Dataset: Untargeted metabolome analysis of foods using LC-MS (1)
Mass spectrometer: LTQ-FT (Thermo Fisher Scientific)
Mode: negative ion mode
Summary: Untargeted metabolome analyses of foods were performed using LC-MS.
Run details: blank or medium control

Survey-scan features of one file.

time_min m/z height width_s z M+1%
85.71 331.249 2.5e3 41 - -
85.71 389.077 7.8e2 22 - -
85.76 613.811 1.7e3 41 - -
85.76 552.433 1.1e3 13 - -
85.76 424.949 7.3e2 9 - -
85.87 299.259 2.5e3 88 - -
85.87 314.242 8.2e2 72 - -
85.92 789.227 1.6e3 16 - -
85.98 690.566 2.4e3 50 - -
85.98 460.380 8.9e2 47 - -
85.98 183.175 7.4e2 16 - -
86.03 343.268 1.5e3 107 - -
86.03 329.233 1.2e3 88 - -
86.14 331.249 2.4e3 38 - -
86.14 690.534 1.4e3 19 - -
86.14 447.064 1.1e3 16 - -
86.14 789.174 9.0e2 16 - -
86.19 299.027 1.5e3 22 - -
86.19 521.083 1.4e3 16 1 33
86.19 602.090 1.2e3 19 1 30
86.19 373.045 1.2e3 22 - -
86.19 285.207 8.6e2 16 - -
86.24 359.262 2.1e3 45 - -
86.24 502.233 1.0e3 50 - -
86.30 690.547 2.2e3 25 - -
86.35 613.838 2.3e3 54 - -
86.35 789.217 1.8e3 69 - -
86.35 424.968 1.2e3 28 - -
86.35 358.250 1.2e3 25 - -
86.40 394.613 1.4e3 66 - -
86.40 241.181 9.6e2 104 - -
86.40 347.244 8.7e2 22 - -
86.45 787.449 2.6e3 18 - -
86.45 424.957 1.4e3 19 - -
86.45 598.107 9.6e2 18 - -
86.45 831.420 9.2e2 31 - -
86.45 818.435 9.2e2 22 - -
86.45 551.146 9.1e2 21 - -
86.45 566.118 7.4e2 15 - -
86.50 454.153 1.3e3 25 - -
86.50 518.093 1.1e3 50 - -
86.50 794.478 9.3e2 18 - -
86.50 844.460 9.2e2 12 - -
86.50 456.150 7.4e2 15 - -
86.55 552.464 2.0e3 15 - -
86.55 424.973 1.6e3 15 - -
86.55 460.391 1.2e3 21 - -
86.55 920.751 1.2e3 47 - -
86.55 502.238 1.0e3 12 - -
86.55 554.136 1.0e3 34 - -
86.55 560.170 9.4e2 40 - -
86.55 470.148 8.4e2 68 - -
86.55 368.308 7.8e2 34 - -
86.55 551.139 7.3e2 53 - -
86.60 331.249 2.3e3 49 - -
86.65 1381.119 1.6e3 31 - -
86.65 786.529 1.1e3 34 - -
86.65 383.280 9.7e2 19 - -
86.65 424.976 9.3e2 18 - -
86.76 243.197 2.3e3 117 - -
86.76 613.854 1.9e3 28 - -
86.76 394.622 1.3e3 25 - -
86.76 424.980 1.3e3 19 - -
86.76 408.269 7.4e2 56 - -
86.76 502.246 7.1e2 25 - -
86.81 789.236 1.4e3 25 - -
86.81 920.768 7.5e2 9 - -
86.86 570.086 1.2e3 53 - -
86.86 424.956 1.1e3 31 - -
86.97 359.263 2.1e3 43 - -
86.97 552.438 1.4e3 50 - -
86.97 358.250 1.3e3 31 - -
87.02 383.280 7.1e2 22 - -
87.07 424.959 1.5e3 25 - -
87.07 251.071 1.3e3 34 - -
87.07 920.724 1.0e3 16 - -
87.12 394.606 1.4e3 49 - -
87.12 460.371 1.1e3 18 - -
87.18 522.120 1.2e3 37 - -
87.18 804.506 1.0e3 34 - -
87.18 504.109 7.3e2 49 - -
87.23 690.560 2.3e3 34 - -
87.23 613.807 2.1e3 15 - -
87.23 424.948 1.5e3 25 - -
87.23 394.594 1.5e3 28 - -
87.27 341.252 1.2e3 22 - -
87.33 359.262 2.2e3 24 - -
87.33 345.247 8.8e2 71 - -
87.38 830.418 2.0e3 27 1 43
87.38 494.124 1.9e3 15 - -
87.38 1078.767 1.0e3 18 1 45
87.38 844.397 9.0e2 18 - -
87.38 520.086 9.0e2 34 - -
87.38 749.429 7.7e2 120 - -
87.38 480.815 7.5e2 97 - -
87.43 454.153 1.8e3 15 - -
87.43 514.164 1.4e3 15 - -
87.43 816.439 1.3e3 27 1 49
87.43 554.136 1.2e3 15 - -
87.43 798.429 1.2e3 18 1 65
87.43 596.110 1.1e3 53 - -
87.43 794.478 1.1e3 34 - -
87.43 854.490 1.1e3 12 - -
87.43 812.408 1.0e3 31 - -
87.43 788.441 1.0e3 22 1 39
87.43 844.460 1.0e3 24 - -
87.43 456.150 8.6e2 34 - -
87.43 570.199 8.4e2 22 - -
87.43 564.121 7.4e2 22 - -
87.48 789.200 2.4e3 77 - -
87.48 331.249 2.3e3 31 - -
87.48 1381.070 1.6e3 37 - -
87.48 424.961 1.3e3 34 - -
87.48 1104.871 1.2e3 59 - -
87.48 460.373 1.0e3 63 - -
87.48 620.181 8.2e2 37 - -
87.53 518.092 8.1e2 31 - -
87.58 460.380 9.5e2 73 - -
87.58 397.108 9.3e2 37 - -
87.58 314.242 8.4e2 53 - -
87.63 397.255 1.2e3 73 - -
87.63 327.218 7.9e2 124 - -
87.69 690.540 2.5e3 81 - -
87.69 327.254 2.0e3 22 - -
87.69 460.360 1.0e3 19 - -
87.69 502.210 8.4e2 28 - -
87.74 690.527 2.3e3 22 - -
87.74 394.592 1.1e3 16 - -
87.79 789.229 8.3e2 25 - -
87.79 619.461 7.8e2 57 1 39
87.90 613.848 9.3e2 19 - -
88.01 830.418 1.8e3 22 - -
88.01 442.974 1.7e3 42 - -
88.01 329.234 1.4e3 105 - -
88.01 832.415 1.3e3 13 - -
88.01 570.105 7.1e2 26 - -
88.06 526.976 1.7e3 38 - -
88.06 259.192 7.2e2 83 - -
88.11 613.857 1.9e3 13 - -
88.11 255.197 1.7e3 234 - -
88.11 339.200 1.5e3 226 - -
88.16 552.448 1.8e3 45 - -
88.16 502.232 1.1e3 29 - -
88.22 690.566 2.5e3 26 - -
88.22 789.215 1.9e3 39 - -
88.22 424.967 1.3e3 48 - -
88.22 920.745 1.0e3 29 - -
88.22 1104.892 8.5e2 45 - -
88.22 581.050 7.6e2 26 1 52
88.22 297.153 7.5e2 110 - -
88.27 613.839 2.3e3 26 - -
88.27 394.614 1.2e3 33 - -
88.27 502.236 9.8e2 13 - -
88.32 358.250 1.2e3 32 - -
88.32 197.191 7.7e2 29 - -
88.43 424.961 8.6e2 26 - -
88.49 475.214 2.0e3 144 - -
88.49 408.269 1.0e3 96 - -
88.49 444.227 7.9e2 61 - -
88.54 251.072 1.3e3 153 - -
88.54 358.250 1.0e3 36 - -
88.54 424.972 1.0e3 39 - -
88.54 340.240 9.6e2 127 - -
88.54 564.331 9.5e2 62 1 40
88.60 789.196 1.6e3 42 - -
88.60 315.254 1.4e3 138 - -
88.81 690.552 2.4e3 49 - -
88.81 613.821 2.2e3 26 - -
88.81 343.268 1.8e3 155 - -
88.81 439.219 1.5e3 84 - -
88.81 552.437 1.4e3 16 - -
88.87 690.536 2.2e3 29 - -
88.92 394.609 1.3e3 52 - -
89.03 552.448 1.6e3 29 - -
89.03 789.198 1.6e3 13 - -
89.08 358.250 1.0e3 13 - -
89.14 339.200 1.7e3 49 - -
89.14 831.420 9.9e2 45 - -
89.14 844.460 8.1e2 13 - -
89.19 690.575 2.5e3 19 - -
89.19 613.847 2.5e3 26 - -
89.19 552.463 1.5e3 19 - -
89.19 467.233 1.4e3 279 - -
89.19 394.618 1.3e3 35 - -
89.19 424.974 1.3e3 29 - -
89.19 920.758 1.2e3 19 - -
89.19 460.387 1.0e3 22 - -
89.19 502.241 8.8e2 22 - -
89.24 789.230 1.9e3 26 - -
89.30 424.980 1.1e3 32 - -
89.46 613.827 2.3e3 32 - -
89.46 789.204 1.6e3 23 - -
89.46 394.609 1.3e3 39 - -
89.46 920.740 9.4e2 54 - -
89.51 339.200 1.6e3 35 1 28
89.62 311.169 2.4e3 365 - -
89.62 371.226 1.5e3 156 - -
89.62 424.957 8.7e2 20 - -
89.67 341.252 1.4e3 178 - -
89.73 424.966 1.2e3 53 - -
